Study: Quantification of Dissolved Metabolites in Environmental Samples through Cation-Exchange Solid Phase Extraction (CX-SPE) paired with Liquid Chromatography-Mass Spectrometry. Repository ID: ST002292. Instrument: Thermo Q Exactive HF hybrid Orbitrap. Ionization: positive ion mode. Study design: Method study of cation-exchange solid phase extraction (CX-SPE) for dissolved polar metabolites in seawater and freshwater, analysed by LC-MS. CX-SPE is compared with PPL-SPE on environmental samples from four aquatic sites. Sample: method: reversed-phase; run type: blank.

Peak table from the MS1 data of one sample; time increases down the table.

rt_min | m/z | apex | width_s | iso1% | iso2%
1.46 | 348.958 | 1.3e5 | 6 | - | -
1.46 | 535.405 | 1.2e5 | 2 | - | -
1.46 | 200.014 | 1.2e5 | 9 | - | -
1.47 | 177.010 | 1.3e5 | 3 | - | -
1.47 | 178.009 | 9.4e4 | 4 | - | -
1.47 | 121.008 | 1.5e5 | 11 | - | -
1.47 | 100.510 | 1.1e5 | 3 | - | -
1.47 | 370.915 | 1.1e5 | 16 | - | -
1.47 | 99.045 | 1.0e5 | 4 | - | -
1.48 | 238.165 | 4.8e5 | 2 | - | -
1.48 | 263.071 | 2.2e5 | 2 | - | -
1.48 | 265.910 | 1.6e5 | 29 | - | -
1.48 | 158.521 | 1.5e5 | 9 | - | -
1.48 | 235.076 | 1.4e5 | 6 | - | -
1.48 | 104.031 | 1.2e5 | 10 | - | -
1.48 | 119.683 | 1.2e5 | 8 | - | -
1.48 | 225.964 | 1.2e5 | 6 | - | -
1.48 | 125.038 | 1.1e5 | 5 | - | -
1.48 | 480.892 | 9.8e4 | 7 | - | -
1.48 | 193.107 | 4.8e5 | 2 | - | -
1.48 | 210.134 | 4.4e5 | 2 | - | -
1.48 | 156.987 | 2.0e5 | 2 | - | -
1.48 | 175.050 | 1.4e5 | 14 | - | -
1.48 | 196.048 | 1.3e5 | 6 | - | -
1.48 | 165.046 | 1.3e5 | 8 | - | -
1.48 | 212.964 | 9.8e4 | 4 | - | -
1.49 | 394.269 | 1.8e5 | 9 | - | -
1.49 | 250.144 | 1.6e5 | 4 | - | -
1.49 | 232.978 | 1.2e5 | 2 | - | -
1.49 | 297.085 | 1.1e5 | 6 | - | -
1.49 | 92.523 | 1.0e5 | 2 | - | -
1.49 | 265.008 | 1.1e5 | 11 | - | -
1.50 | 245.977 | 2.2e5 | 4 | - | -
1.50 | 157.086 | 1.3e5 | 2 | - | -
1.50 | 333.437 | 1.1e5 | 4 | - | -
1.50 | 125.096 | 1.0e5 | 2 | - | -
1.50 | 283.951 | 9.5e4 | 2 | - | -
1.50 | 125.060 | 1.3e5 | 7 | - | -
1.50 | 436.044 | 1.2e5 | 2 | - | -
1.50 | 407.952 | 1.1e5 | 12 | - | -
1.50 | 190.066 | 1.1e5 | 5 | - | -
1.50 | 99.014 | 9.6e4 | 2 | - | -
1.50 | 96.045 | 9.4e4 | 7 | - | -
1.51 | 157.935 | 9.7e4 | 6 | - | -
1.51 | 167.107 | 1.3e5 | 10 | - | -
1.52 | 231.980 | 5.5e5 | 51 | - | -
1.52 | 231.121 | 2.9e5 | 3 | - | -
1.52 | 209.139 | 1.8e5 | 3 | - | -
1.52 | 263.654 | 1.3e5 | 9 | - | -
1.52 | 355.474 | 1.3e5 | 11 | - | -
1.52 | 213.078 | 1.3e5 | 24 | - | -
1.52 | 195.994 | 1.3e5 | 25 | - | -
1.52 | 177.010 | 1.3e5 | 2 | - | -
1.52 | 245.100 | 1.2e5 | 4 | - | -
1.52 | 130.967 | 2.9e5 | 24 | - | -
1.52 | 156.987 | 2.0e5 | 5 | - | -
1.52 | 310.434 | 1.1e5 | 4 | - | -
1.53 | 537.895 | 1.4e5 | 13 | - | -
1.53 | 308.446 | 1.3e5 | 5 | - | -
1.53 | 149.035 | 1.2e5 | 5 | - | -
1.53 | 348.958 | 1.0e5 | 4 | - | -
1.53 | 184.003 | 1.1e5 | 6 | - | -
1.53 | 101.985 | 1.1e5 | 5 | - | -
1.53 | 148.523 | 1.0e5 | 5 | - | -
1.54 | 532.902 | 1.0e5 | 5 | - | -
1.54 | 563.317 | 9.8e4 | 5 | - | -
1.54 | 106.008 | 9.6e4 | 9 | - | -
1.54 | 177.010 | 1.6e5 | 2 | - | -
1.54 | 190.998 | 1.3e5 | 14 | - | -
1.54 | 436.044 | 1.2e5 | 2 | - | -
1.54 | 129.052 | 1.1e5 | 11 | - | -
1.54 | 388.925 | 1.1e5 | 6 | - | -
1.54 | 277.329 | 1.0e5 | 3 | - | -
1.55 | 375.292 | 2.0e5 | 3 | - | -
1.56 | 218.529 | 1.5e5 | 8 | - | -
1.56 | 129.103 | 1.3e5 | 3 | - | -
1.56 | 269.657 | 1.1e5 | 4 | - | -
1.56 | 216.097 | 3.1e5 | 155 | - | -
1.56 | 241.662 | 1.9e5 | 3 | - | -
1.56 | 146.032 | 1.0e5 | 3 | - | -
1.57 | 222.527 | 2.9e5 | 6 | - | -
1.57 | 275.071 | 1.8e5 | 2 | - | -
1.57 | 160.010 | 1.4e5 | 15 | - | -
1.57 | 152.016 | 1.2e5 | 19 | - | -
1.57 | 115.076 | 1.0e5 | 4 | - | -
1.57 | 196.048 | 9.5e4 | 3 | - | -
1.57 | 232.120 | 9.5e4 | 2 | - | -
1.57 | 171.099 | 6.2e5 | 3 | - | -
1.57 | 229.065 | 3.9e5 | 2 | - | -
1.57 | 141.091 | 3.7e5 | 3 | - | -
1.57 | 219.081 | 2.6e5 | 3 | - | -
1.57 | 177.011 | 1.3e5 | 4 | - | -
1.57 | 153.033 | 1.2e5 | 24 | - | -
1.58 | 194.175 | 2.2e5 | 2 | - | -
1.58 | 272.998 | 1.2e5 | 12 | - | -
1.58 | 186.978 | 9.5e4 | 9 | - | -
1.58 | 113.097 | 5.1e5 | 3 | - | -
1.58 | 149.117 | 2.6e5 | 5 | - | -
1.58 | 121.030 | 1.4e5 | 28 | - | -
1.59 | 110.061 | 9.7e4 | 2 | - | -
1.59 | 95.086 | 1.6e5 | 5 | - | -
1.59 | 232.978 | 1.4e5 | 6 | - | -
1.59 | 185.490 | 1.1e5 | 8 | - | -
1.59 | 164.030 | 9.8e4 | 5 | - | -
1.60 | 297.181 | 1.4e5 | 2 | - | -
1.60 | 127.076 | 1.1e5 | 6 | - | -
1.60 | 168.967 | 1.0e5 | 26 | - | -
1.61 | 260.465 | 1.3e5 | 6 | - | -
1.61 | 222.527 | 2.9e5 | 4 | - | -
1.61 | 199.001 | 1.4e5 | 13 | - | -
1.61 | 202.029 | 9.8e4 | 13 | - | -
1.62 | 505.886 | 9.5e4 | 4 | - | -
1.62 | 220.472 | 5.3e5 | 68 | - | -
1.62 | 163.133 | 1.1e5 | 7 | - | -
1.62 | 148.523 | 9.8e4 | 13 | - | -
1.63 | 91.028 | 1.4e5 | 16 | - | -
1.63 | 109.023 | 1.4e5 | 7 | - | -
1.63 | 139.988 | 1.2e5 | 15 | - | -
1.63 | 331.599 | 1.2e5 | 6 | - | -
1.63 | 119.040 | 1.2e5 | 28 | - | -
1.63 | 163.003 | 4.1e5 | 17 | - | -
1.63 | 112.018 | 1.8e5 | 4 | - | -
1.63 | 104.031 | 1.5e5 | 2 | - | -
1.63 | 416.920 | 1.4e5 | 24 | - | -
1.63 | 444.915 | 1.2e5 | 24 | - | -
1.63 | 160.031 | 1.0e5 | 4 | - | -
1.63 | 212.964 | 9.8e4 | 5 | - | -
1.64 | 306.161 | 4.9e5 | 3 | - | -
1.64 | 324.432 | 1.4e5 | 10 | - | -
1.64 | 161.065 | 2.8e5 | 3 | - | -
1.64 | 307.134 | 2.2e5 | 2 | - | -
1.64 | 136.073 | 1.3e5 | 3 | - | -
1.64 | 196.170 | 1.3e5 | 3 | - | -
1.64 | 230.899 | 9.7e4 | 8 | - | -
1.65 | 103.011 | 1.3e5 | 17 | - | -
1.66 | 321.131 | 1.1e5 | 3 | - | -
1.66 | 155.107 | 1.1e5 | 13 | - | -
1.66 | 254.946 | 1.5e5 | 23 | - | -
1.66 | 260.465 | 1.1e5 | 6 | - | -
1.66 | 174.993 | 1.0e5 | 8 | - | -
1.66 | 348.958 | 9.4e4 | 4 | - | -
1.67 | 190.066 | 1.0e5 | 11 | - | -
1.67 | 253.165 | 1.3e5 | 3 | - | -
1.67 | 200.014 | 1.0e5 | 9 | - | -
1.68 | 297.155 | 5.8e5 | 3 | - | -
1.68 | 219.048 | 3.1e5 | 2 | - | -
1.68 | 115.076 | 2.2e5 | 3 | - | -
1.68 | 317.451 | 1.5e5 | 10 | - | -
1.68 | 127.039 | 1.4e5 | 3 | - | -
1.68 | 275.147 | 1.0e5 | 3 | - | -
1.68 | 319.137 | 5.1e5 | 2 | - | -
1.68 | 239.984 | 1.2e5 | 47 | - | -
1.68 | 303.454 | 1.2e5 | 7 | - | -
1.68 | 136.524 | 1.1e5 | 2 | - | -
1.68 | 275.938 | 9.9e4 | 13 | - | -
1.68 | 436.044 | 9.8e4 | 2 | - | -
1.69 | 342.213 | 3.4e5 | 3 | - | -
1.69 | 149.023 | 1.4e5 | 9 | - | -
1.69 | 233.024 | 1.3e5 | 4 | - | -
1.69 | 307.945 | 1.1e5 | 17 | - | -
1.70 | 265.008 | 1.0e5 | 22 | - | -
1.70 | 116.107 | 1.0e5 | 17 | - | -
1.70 | 177.010 | 1.5e5 | 8 | - | -
1.70 | 111.045 | 1.1e5 | 8 | - | -
1.71 | 375.292 | 1.7e5 | 16 | - | -
1.71 | 356.281 | 1.4e5 | 3 | - | -
1.71 | 213.110 | 1.4e5 | 3 | - | -
1.71 | 187.993 | 1.3e5 | 18 | - | -
1.71 | 124.040 | 1.0e5 | 9 | - | -
1.71 | 219.048 | 3.9e5 | 2 | - | -
1.72 | 524.899 | 1.4e5 | 7 | - | -
1.72 | 308.446 | 1.2e5 | 4 | - | -
1.72 | 125.038 | 9.9e4 | 3 | - | -
1.72 | 136.524 | 9.9e4 | 2 | - | -
1.73 | 110.522 | 1.5e5 | 4 | - | -
1.73 | 108.081 | 1.0e5 | 5 | - | -
1.73 | 344.094 | 9.7e4 | 2 | - | -
1.73 | 235.659 | 1.5e5 | 10 | - | -
1.74 | 94.046 | 1.6e5 | 8 | - | -
1.74 | 348.909 | 1.4e5 | 42 | - | -
1.74 | 185.982 | 1.0e5 | 16 | - | -
1.74 | 246.936 | 9.7e4 | 4 | - | -
1.74 | 245.136 | 1.4e5 | 8 | - | -
1.74 | 407.952 | 1.2e5 | 16 | - | -
1.75 | 222.528 | 2.7e5 | 9 | - | -
1.75 | 219.048 | 3.6e5 | 7 | - | -
1.75 | 144.046 | 1.1e5 | 3 | - | -
1.75 | 223.154 | 1.0e5 | 5 | - | -
1.75 | 157.086 | 9.9e4 | 6 | - | -
1.75 | 200.050 | 9.6e4 | 3 | - | -
1.75 | 173.995 | 9.4e4 | 5 | - | -
1.76 | 99.014 | 1.2e5 | 1 | - | -
1.76 | 155.107 | 9.5e4 | 7 | - | -
1.76 | 196.048 | 9.9e4 | 6 | - | -
1.76 | 263.107 | 9.7e4 | 4 | - | -
1.76 | 294.000 | 9.5e4 | 2 | - | -
1.77 | 113.060 | 2.4e5 | 7 | - | -
1.77 | 156.987 | 2.1e5 | 22 | - | -
1.77 | 193.144 | 3.1e5 | 6 | - | -
1.77 | 141.102 | 1.2e5 | 4 | - | -
1.78 | 238.202 | 2.3e5 | 5 | - | -
1.78 | 109.023 | 1.1e5 | 10 | - | -
1.78 | 91.028 | 1.1e5 | 5 | - | -
1.79 | 234.469 | 1.9e5 | 13 | - | -
1.79 | 232.978 | 1.3e5 | 12 | - | -
1.79 | 172.977 | 1.2e5 | 40 | - | -
1.79 | 163.133 | 9.8e4 | 5 | - | -
1.79 | 249.334 | 1.9e5 | 3 | - | -
1.79 | 576.889 | 1.3e5 | 11 | - | -
1.79 | 260.952 | 1.0e5 | 4 | - | -
1.80 | 308.446 | 1.0e5 | 3 | - | -
1.80 | 167.024 | 9.9e4 | 10 | - | -
1.80 | 164.030 | 1.1e5 | 34 | - | -
1.81 | 104.018 | 1.4e5 | 8 | - | -
1.81 | 120.366 | 1.2e5 | 10 | - | -
1.81 | 163.018 | 1.0e5 | 7 | - | -
1.81 | 173.974 | 4.8e5 | 3 | - | -
1.81 | 144.081 | 1.9e5 | 4 | - | -
1.81 | 235.659 | 1.3e5 | 4 | - | -
1.82 | 171.976 | 5.0e5 | 3 | - | -
1.82 | 158.520 | 1.5e5 | 9 | - | -
1.82 | 149.023 | 1.3e5 | 11 | - | -
1.82 | 235.112 | 1.0e5 | 4 | - | -
1.82 | 111.081 | 2.8e5 | 4 | - | -
1.82 | 245.060 | 1.8e5 | 4 | - | -
1.82 | 119.683 | 1.0e5 | 8 | - | -
1.83 | 129.091 | 3.5e5 | 3 | - | -
1.83 | 217.065 | 1.3e5 | 7 | - | -
1.83 | 92.523 | 1.1e5 | 3 | - | -
1.83 | 343.966 | 1.6e5 | 3 | - | -
1.83 | 337.602 | 1.2e5 | 5 | - | -
1.84 | 343.606 | 1.2e5 | 7 | - | -
1.84 | 208.989 | 1.0e5 | 5 | - | -
1.84 | 261.055 | 1.8e5 | 2 | - | -
1.84 | 110.522 | 1.3e5 | 6 | - | -
1.84 | 320.914 | 1.2e5 | 33 | - | -
1.84 | 151.076 | 9.4e4 | 2 | - | -
1.85 | 165.985 | 4.8e5 | 7 | - | -
1.85 | 239.951 | 1.1e5 | 13 | - | -
1.85 | 97.065 | 3.2e5 | 7 | - | -
1.85 | 157.488 | 1.6e5 | 9 | - | -
1.85 | 136.062 | 1.1e5 | 55 | - | -
1.85 | 287.431 | 1.1e5 | 2 | - | -
1.85 | 254.946 | 1.0e5 | 12 | - | -
1.85 | 148.523 | 9.5e4 | 18 | - | -
1.86 | 185.490 | 1.2e5 | 16 | - | -
1.86 | 121.030 | 1.1e5 | 3 | - | -
1.86 | 224.977 | 9.9e4 | 7 | - | -
1.87 | 177.011 | 1.4e5 | 9 | - | -
1.87 | 186.034 | 1.0e5 | 17 | - | -
1.87 | 144.046 | 1.2e5 | 3 | - | -
1.87 | 246.170 | 1.1e5 | 7 | - | -
1.87 | 190.066 | 9.7e4 | 7 | - | -
1.88 | 183.102 | 2.2e5 | 3 | - | -
1.88 | 152.015 | 1.2e5 | 14 | - | -
1.89 | 212.964 | 1.2e5 | 12 | - | -
1.90 | 222.528 | 2.6e5 | 5 | - | -
1.90 | 121.021 | 4.1e5 | 23 | - | -
1.90 | 116.107 | 1.7e5 | 5 | - | -
1.90 | 223.018 | 1.2e5 | 3 | - | -
1.90 | 245.096 | 1.0e5 | 10 | - | -
1.90 | 109.023 | 9.8e4 | 4 | - | -
1.91 | 128.107 | 1.0e5 | 17 | - | -
1.91 | 215.050 | 1.7e5 | 6 | - | -
1.91 | 567.884 | 1.2e5 | 5 | - | -
1.92 | 219.048 | 3.5e5 | 9 | - | -
1.92 | 139.076 | 1.3e5 | 9 | - | -
1.92 | 124.019 | 1.1e5 | 9 | - | -
1.92 | 464.921 | 1.1e5 | 17 | - | -
1.93 | 237.134 | 5.9e5 | 3 | - | -
1.93 | 282.191 | 3.0e5 | 2 | - | -
1.93 | 157.086 | 1.6e5 | 2 | - | -
1.93 | 136.524 | 1.2e5 | 11 | - | -
1.93 | 174.113 | 1.0e5 | 2 | - | -
1.93 | 163.003 | 3.3e5 | 4 | - | -
1.93 | 229.073 | 1.1e5 | 34 | - | -
1.93 | 125.038 | 1.1e5 | 9 | - | -
1.94 | 275.967 | 1.5e5 | 5 | - | -
1.94 | 119.040 | 1.2e5 | 18 | - | -
1.94 | 91.055 | 9.8e4 | 12 | - | -
1.94 | 375.292 | 1.4e5 | 2 | - | -
1.94 | 232.977 | 1.0e5 | 3 | - | -
1.94 | 324.432 | 9.8e4 | 6 | - | -
1.95 | 253.165 | 2.2e5 | 4 | - | -
1.95 | 303.454 | 1.1e5 | 10 | - | -
1.95 | 139.988 | 1.1e5 | 4 | - | -
1.95 | 298.223 | 1.1e5 | 4 | - | -
1.95 | 123.044 | 4.9e5 | 30 | - | -
1.95 | 275.147 | 3.3e5 | 3 | - | -
1.95 | 126.998 | 1.0e5 | 9 | - | -
1.96 | 165.985 | 4.6e5 | 21 | - | -
1.96 | 270.191 | 2.8e5 | 3 | - | -
1.96 | 356.440 | 1.3e5 | 10 | - | -
1.96 | 291.445 | 1.2e5 | 13 | - | -
1.96 | 239.951 | 9.4e4 | 4 | - | -
1.96 | 157.086 | 1.0e5 | 6 | - | -
1.97 | 222.529 | 2.5e5 | 3 | - | -
1.97 | 190.482 | 1.6e5 | 5 | - | -
1.98 | 208.985 | 1.4e5 | 14 | - | -
1.98 | 524.399 | 1.4e5 | 9 | - | -
1.98 | 284.171 | 1.0e5 | 2 | - | -
1.98 | 112.018 | 1.1e5 | 8 | - | -
1.98 | 197.500 | 1.1e5 | 2 | - | -
1.98 | 195.045 | 9.8e4 | 3 | - | -
1.99 | 115.076 | 1.8e5 | 5 | - | -
1.99 | 233.060 | 1.4e5 | 6 | - | -
1.99 | 355.474 | 9.9e4 | 6 | - | -
1.99 | 130.967 | 2.5e5 | 35 | - | -
1.99 | 149.024 | 1.3e5 | 2 | - | -
1.99 | 177.011 | 1.2e5 | 6 | - | -
1.99 | 155.071 | 9.4e4 | 5 | - | -
1.99 | 186.978 | 9.4e4 | 23 | - | -
2.00 | 219.048 | 3.2e5 | 2 | - | -
2.00 | 144.081 | 1.4e5 | 5 | - | -
2.00 | 169.086 | 1.2e5 | 11 | - | -
2.00 | 187.993 | 1.1e5 | 9 | - | -
2.00 | 191.013 | 9.6e4 | 6 | - | -
2.00 | 200.014 | 9.4e4 | 20 | - | -
2.01 | 243.045 | 1.7e5 | 4 | - | -
2.01 | 179.013 | 1.4e5 | 25 | - | -
2.01 | 157.488 | 1.4e5 | 10 | - | -
2.01 | 158.521 | 1.2e5 | 6 | - | -
2.01 | 119.683 | 1.0e5 | 10 | - | -
2.01 | 283.933 | 9.9e4 | 5 | - | -
2.02 | 139.988 | 1.1e5 | 3 | - | -
2.02 | 136.112 | 1.9e5 | 5 | - | -
2.02 | 507.327 | 1.1e5 | 3 | - | -
2.02 | 436.044 | 9.6e4 | 12 | - | -
2.03 | 156.987 | 2.3e5 | 18 | - | -
2.03 | 184.537 | 1.8e5 | 3 | - | -
2.03 | 165.046 | 1.2e5 | 21 | - | -
2.03 | 253.104 | 1.2e5 | 2 | - | -
2.03 | 120.366 | 1.1e5 | 8 | - | -
2.03 | 282.439 | 1.1e5 | 15 | - | -
2.03 | 280.093 | 4.1e5 | 3 | - | -
2.03 | 205.050 | 1.5e5 | 3 | - | -
2.03 | 373.045 | 1.1e5 | 3 | - | -
2.04 | 285.071 | 5.0e5 | 3 | - | -
2.04 | 170.105 | 2.1e5 | 3 | - | -
2.04 | 229.081 | 1.5e5 | 3 | - | -
2.04 | 235.076 | 1.3e5 | 5 | - | -
2.04 | 145.000 | 1.3e5 | 42 | - | -
2.04 | 163.018 | 1.0e5 | 29 | - | -
2.04 | 261.055 | 1.0e5 | 5 | - | -
2.04 | 256.070 | 4.9e5 | 3 | - | -
2.04 | 191.084 | 2.4e5 | 3 | - | -
2.04 | 258.083 | 2.0e5 | 2 | - | -
2.04 | 284.065 | 1.6e5 | 3 | - | -
2.04 | 279.086 | 1.6e5 | 3 | - | -
2.04 | 154.060 | 1.3e5 | 4 | - | -
2.04 | 345.051 | 1.3e5 | 2 | - | -
2.04 | 567.884 | 1.1e5 | 9 | - | -
2.04 | 230.085 | 1.0e5 | 4 | - | -
2.05 | 251.091 | 3.5e5 | 2 | - | -
2.05 | 239.066 | 2.8e5 | 3 | - | -
2.05 | 145.055 | 1.7e5 | 3 | - | -
2.05 | 152.095 | 1.3e5 | 4 | - | -
2.05 | 180.990 | 1.3e5 | 48 | - | -
2.05 | 224.977 | 9.6e4 | 5 | - | -
2.06 | 139.988 | 1.4e5 | 5 | - | -
2.06 | 199.094 | 1.3e5 | 3 | - | -
2.06 | 110.522 | 1.3e5 | 6 | - | -
2.06 | 190.078 | 1.3e5 | 3 | - | -
2.06 | 238.060 | 1.1e5 | 2 | - | -
2.06 | 444.915 | 9.8e4 | 10 | - | -
2.06 | 219.048 | 3.5e5 | 7 | - | -
2.06 | 524.899 | 1.3e5 | 2 | - | -
2.06 | 127.076 | 1.2e5 | 24 | - | -
2.06 | 177.010 | 1.2e5 | 5 | - | -
2.06 | 241.662 | 1.1e5 | 10 | - | -
2.06 | 233.060 | 1.0e5 | 2 | - | -
2.07 | 160.010 | 1.3e5 | 36 | - | -
2.07 | 343.606 | 1.0e5 | 6 | - | -
2.07 | 121.030 | 1.3e5 | 25 | - | -
2.07 | 334.909 | 1.2e5 | 48 | - | -
2.08 | 101.060 | 1.4e5 | 13 | - | -
2.08 | 156.991 | 1.2e5 | 23 | - | -
2.08 | 100.510 | 1.1e5 | 11 | - | -
2.09 | 187.993 | 1.2e5 | 4 | - | -
2.09 | 333.062 | 1.0e5 | 16 | - | -
2.09 | 149.035 | 1.0e5 | 6 | - | -
2.09 | 157.980 | 9.6e4 | 6 | - | -
2.10 | 160.031 | 1.0e5 | 4 | - | -
2.10 | 183.989 | 9.4e4 | 7 | - | -
2.10 | 91.055 | 2.3e5 | 4 | - | -
2.10 | 113.006 | 1.6e5 | 11 | - | -
2.11 | 372.260 | 5.3e5 | 3 | 20 | -
2.11 | 110.521 | 9.5e4 | 3 | - | -
2.11 | 109.023 | 9.5e4 | 6 | - | -
2.11 | 253.191 | 2.5e5 | 3 | - | -
2.11 | 307.945 | 1.1e5 | 4 | - | -
2.11 | 324.924 | 1.1e5 | 9 | - | -
2.11 | 231.045 | 1.0e5 | 6 | - | -
2.12 | 374.907 | 1.2e5 | 12 | - | -
2.12 | 183.078 | 1.0e5 | 5 | - | -
2.12 | 152.016 | 1.0e5 | 14 | - | -
2.13 | 356.440 | 1.3e5 | 4 | - | -
2.13 | 222.529 | 2.8e5 | 10 | - | -
2.13 | 325.956 | 1.1e5 | 5 | - | -
2.13 | 221.060 | 1.0e5 | 3 | - | -
